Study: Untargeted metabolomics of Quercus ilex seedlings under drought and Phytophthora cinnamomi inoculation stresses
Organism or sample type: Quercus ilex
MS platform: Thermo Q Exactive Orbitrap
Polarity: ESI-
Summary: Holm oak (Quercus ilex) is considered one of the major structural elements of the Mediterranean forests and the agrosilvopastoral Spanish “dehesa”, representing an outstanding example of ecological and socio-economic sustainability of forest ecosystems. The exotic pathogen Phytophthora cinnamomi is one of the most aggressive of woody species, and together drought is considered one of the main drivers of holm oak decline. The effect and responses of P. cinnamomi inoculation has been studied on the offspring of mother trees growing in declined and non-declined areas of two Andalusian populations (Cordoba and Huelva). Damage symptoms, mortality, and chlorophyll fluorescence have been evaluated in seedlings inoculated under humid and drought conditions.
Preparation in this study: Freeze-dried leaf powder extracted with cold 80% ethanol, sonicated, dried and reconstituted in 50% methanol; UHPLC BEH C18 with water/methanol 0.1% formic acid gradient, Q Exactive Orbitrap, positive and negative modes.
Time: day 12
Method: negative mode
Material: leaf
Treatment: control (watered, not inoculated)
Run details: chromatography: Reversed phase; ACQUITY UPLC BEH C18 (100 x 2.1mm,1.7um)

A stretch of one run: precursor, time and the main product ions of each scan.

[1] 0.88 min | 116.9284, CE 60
strong (>30%): 99.9259 116.9287

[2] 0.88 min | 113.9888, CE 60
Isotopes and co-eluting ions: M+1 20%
strong (>30%): 68.9958 69.9992
weak (<5%): 113.9891

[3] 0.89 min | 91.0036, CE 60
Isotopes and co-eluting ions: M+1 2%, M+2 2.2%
strong (>30%): 51.2834 64.2300 65.1463 74.4586

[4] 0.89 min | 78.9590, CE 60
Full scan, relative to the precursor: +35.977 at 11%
strong (>30%): 78.9591
weak (<5%): 62.9642

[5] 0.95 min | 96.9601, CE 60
strong (>30%): 78.9591
medium (5-30%): 96.9602

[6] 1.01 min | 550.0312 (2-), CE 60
strong (>30%): 95.0138 123.0089 125.0245 145.0293 275.0198 300.9993 302.0024 482.0668
medium (5-30%): 173.0256 203.0343 229.0151 245.0090 249.0433 692.5941

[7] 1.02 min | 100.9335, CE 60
strong (>30%): 100.9336
medium (5-30%): 83.9310
weak (<5%): 59.0138 73.0294 83.1172

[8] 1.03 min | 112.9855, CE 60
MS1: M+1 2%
strong (>30%): 68.9958

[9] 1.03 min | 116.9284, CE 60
strong (>30%): 73.0295 99.9259 116.9286
medium (5-30%): 99.0089

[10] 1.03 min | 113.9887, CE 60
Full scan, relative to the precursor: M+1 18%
strong (>30%): 68.9958 69.9992
weak (<5%): 113.9891

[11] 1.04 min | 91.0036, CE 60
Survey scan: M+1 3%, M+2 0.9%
strong (>30%): 53.4657 54.4288 59.0137 71.0851 81.4556 81.4603

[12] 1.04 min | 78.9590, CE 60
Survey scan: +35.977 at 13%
strong (>30%): 78.9591
weak (<5%): 62.9642

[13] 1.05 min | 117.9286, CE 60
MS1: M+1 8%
strong (>30%): 74.0329 100.9259 117.9287
medium (5-30%): 73.0295
weak (<5%): 100.0121

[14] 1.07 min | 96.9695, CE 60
strong (>30%): 78.9591
medium (5-30%): 96.9697

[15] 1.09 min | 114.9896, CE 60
strong (>30%): 68.9958
medium (5-30%): 97.9314
weak (<5%): 78.9591

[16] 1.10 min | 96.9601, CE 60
strong (>30%): 78.9591
medium (5-30%): 96.9602

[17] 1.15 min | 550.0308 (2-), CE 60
strong (>30%): 91.4625 95.0140 123.0090 125.0245 201.0187 229.0144 275.0205 300.9988
medium (5-30%): 145.0291 173.0240 189.0194 257.0078 274.0116 299.9902

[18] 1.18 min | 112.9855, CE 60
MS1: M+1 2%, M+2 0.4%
strong (>30%): 68.9958

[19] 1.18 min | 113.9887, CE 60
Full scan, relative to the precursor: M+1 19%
strong (>30%): 68.9958 69.9992
weak (<5%): 113.9891

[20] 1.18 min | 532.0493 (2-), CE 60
strong (>30%): 123.0088 203.0345 231.0296 249.0408 275.0196 301.0001
medium (5-30%): 78.9591 145.0286 175.0404 229.0134 248.0321 273.0036 837.1671 978.0165

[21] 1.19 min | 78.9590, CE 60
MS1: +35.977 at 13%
strong (>30%): 78.9591
weak (<5%): 62.9641

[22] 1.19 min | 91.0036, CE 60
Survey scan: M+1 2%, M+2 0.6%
strong (>30%): 58.4682 65.3588 70.0628

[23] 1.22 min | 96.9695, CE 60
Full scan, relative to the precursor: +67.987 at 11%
strong (>30%): 78.9591
medium (5-30%): 96.9697

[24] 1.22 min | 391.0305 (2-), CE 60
strong (>30%): 125.0245 169.0146 300.9987
medium (5-30%): 78.9590 95.0143 96.9697 123.0086 124.0171 137.0243 145.0298 166.0273 181.0513 201.0202 275.0201

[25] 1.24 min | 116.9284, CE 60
strong (>30%): 99.9259 116.9286
weak (<5%): 73.0295

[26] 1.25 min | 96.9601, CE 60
strong (>30%): 78.9591
weak (<5%): 96.9602

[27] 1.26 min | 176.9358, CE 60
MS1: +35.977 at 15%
strong (>30%): 78.9591
medium (5-30%): 158.9255 176.9360

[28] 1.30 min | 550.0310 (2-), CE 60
strong (>30%): 95.0139 123.0091 125.0245 229.0150 275.0193 300.9989 466.0291
medium (5-30%): 145.0296 163.0403 201.0198 245.0096 249.0409 273.0041 299.9915

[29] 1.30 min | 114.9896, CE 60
strong (>30%): 68.9958
medium (5-30%): 97.9314
weak (<5%): 69.9991 78.9590 114.9899

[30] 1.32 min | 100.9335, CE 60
strong (>30%): 100.9337
medium (5-30%): 83.9309
weak (<5%): 59.0138 73.0295

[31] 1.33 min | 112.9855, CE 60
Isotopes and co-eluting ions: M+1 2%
strong (>30%): 68.9958

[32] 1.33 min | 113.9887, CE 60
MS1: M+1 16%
strong (>30%): 68.9958 69.9991
weak (<5%): 113.9890

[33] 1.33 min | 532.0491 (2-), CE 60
strong (>30%): 203.0352 231.0301 249.0403 275.0197 300.9992
medium (5-30%): 95.0141 123.0090 125.0244 145.0297 147.0452 175.0400 229.0141 245.0096 248.0328

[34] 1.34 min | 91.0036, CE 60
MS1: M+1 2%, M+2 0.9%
strong (>30%): 57.2771 58.4435 70.4680 70.7725 84.1392

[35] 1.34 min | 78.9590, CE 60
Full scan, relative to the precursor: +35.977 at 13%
strong (>30%): 78.9591
weak (<5%): 62.9641

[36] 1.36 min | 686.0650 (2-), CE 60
strong (>30%): 95.0140 109.0297 123.0090 125.0245 137.0246 203.0348 229.0146 249.0401 275.0190 289.0729 299.9918 300.9991 493.0047
medium (5-30%): 123.0452

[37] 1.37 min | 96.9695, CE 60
strong (>30%): 78.9591
medium (5-30%): 96.9697

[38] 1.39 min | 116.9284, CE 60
strong (>30%): 99.9259 116.9286

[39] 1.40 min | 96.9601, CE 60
strong (>30%): 78.9591
weak (<5%): 96.9602

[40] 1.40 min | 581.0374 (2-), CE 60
strong (>30%): 201.0198 203.0348 229.0142 249.0410 275.0193 300.9989
medium (5-30%): 124.0170 125.0244 145.0295 159.0448 163.0404 175.0407 231.0303 576.1747

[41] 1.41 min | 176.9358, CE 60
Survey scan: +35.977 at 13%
strong (>30%): 78.9591
medium (5-30%): 158.9254 176.9360

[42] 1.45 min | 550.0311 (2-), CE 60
strong (>30%): 95.0139 123.0089 125.0245 145.0295 229.0144 275.0193 300.9991
medium (5-30%): 161.0245 173.0247 189.0195 201.0195 273.0045 274.0116 299.9913

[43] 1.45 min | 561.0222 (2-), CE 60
strong (>30%): 95.0139 123.0090 275.0199 299.9912 300.9987 322.9811
medium (5-30%): 91.4615 124.0170 125.0244 189.0203 229.0149 257.0094 302.0049 1006.7049

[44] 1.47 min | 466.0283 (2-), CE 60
strong (>30%): 145.0302 201.0198 229.0151 275.0208 300.9992
medium (5-30%): 91.4625 231.0303 245.0097 274.0133 299.9914 646.5564 842.4297 885.7805 904.0093

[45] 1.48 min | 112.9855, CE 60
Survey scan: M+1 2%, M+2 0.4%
strong (>30%): 68.9958

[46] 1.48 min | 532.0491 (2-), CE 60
strong (>30%): 123.0088 125.0245 145.0295 203.0354 231.0296 249.0402 275.0201 300.9992
medium (5-30%): 117.0347 173.0249 191.0350 201.0193 229.0140 248.0329

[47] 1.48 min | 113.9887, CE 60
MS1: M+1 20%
strong (>30%): 68.9958 69.9992
weak (<5%): 113.9890

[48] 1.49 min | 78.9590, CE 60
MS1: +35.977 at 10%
strong (>30%): 78.9591
weak (<5%): 62.9641

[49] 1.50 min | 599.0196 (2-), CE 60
strong (>30%): 123.0089 125.0246 145.0299 201.0194 275.0188 300.9993 466.0295
medium (5-30%): 95.0138 173.0245 229.0140 274.0128 298.9833 299.9908 457.0204

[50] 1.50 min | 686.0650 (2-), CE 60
strong (>30%): 123.0086 125.0245 249.0406 275.0194 289.0718 299.9903 300.9993 467.0240 493.0062
medium (5-30%): 95.0140 123.0451 137.0243 145.0295 173.0241

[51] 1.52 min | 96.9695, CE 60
strong (>30%): 78.9591
medium (5-30%): 96.9698

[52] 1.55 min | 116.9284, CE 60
strong (>30%): 99.9259 116.9286

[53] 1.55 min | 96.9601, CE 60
strong (>30%): 78.9591
weak (<5%): 96.9602

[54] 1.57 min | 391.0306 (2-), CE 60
strong (>30%): 125.0245 169.0145 229.0151 275.0207 300.9995
medium (5-30%): 123.0089 124.0167 145.0299 147.0456 173.0248 185.0244 201.0196 257.0102 273.0049

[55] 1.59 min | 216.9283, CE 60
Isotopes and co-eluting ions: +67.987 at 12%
strong (>30%): 78.9591 96.9697
medium (5-30%): 96.9603

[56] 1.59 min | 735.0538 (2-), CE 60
strong (>30%): 109.0297 123.0089 125.0246 249.0408 275.0201 289.0722 299.9901 300.9993 457.0224 467.0286 493.0052
medium (5-30%): 137.0247 145.0299 274.0121

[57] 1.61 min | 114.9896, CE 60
strong (>30%): 68.9958
medium (5-30%): 97.9315
weak (<5%): 69.9990 78.9592

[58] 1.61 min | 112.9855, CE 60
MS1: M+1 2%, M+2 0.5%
strong (>30%): 68.9958

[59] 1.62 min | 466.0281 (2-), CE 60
strong (>30%): 275.0204 300.9989
medium (5-30%): 117.0348 125.0248 145.0298 189.0191 217.0138 229.0139 245.0109 247.0241 273.0056 274.0103 301.1574 623.8458

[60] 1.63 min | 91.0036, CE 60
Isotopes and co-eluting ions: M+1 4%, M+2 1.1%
strong (>30%): 52.1695 54.4078 65.5865 73.9100 86.0687 87.5007
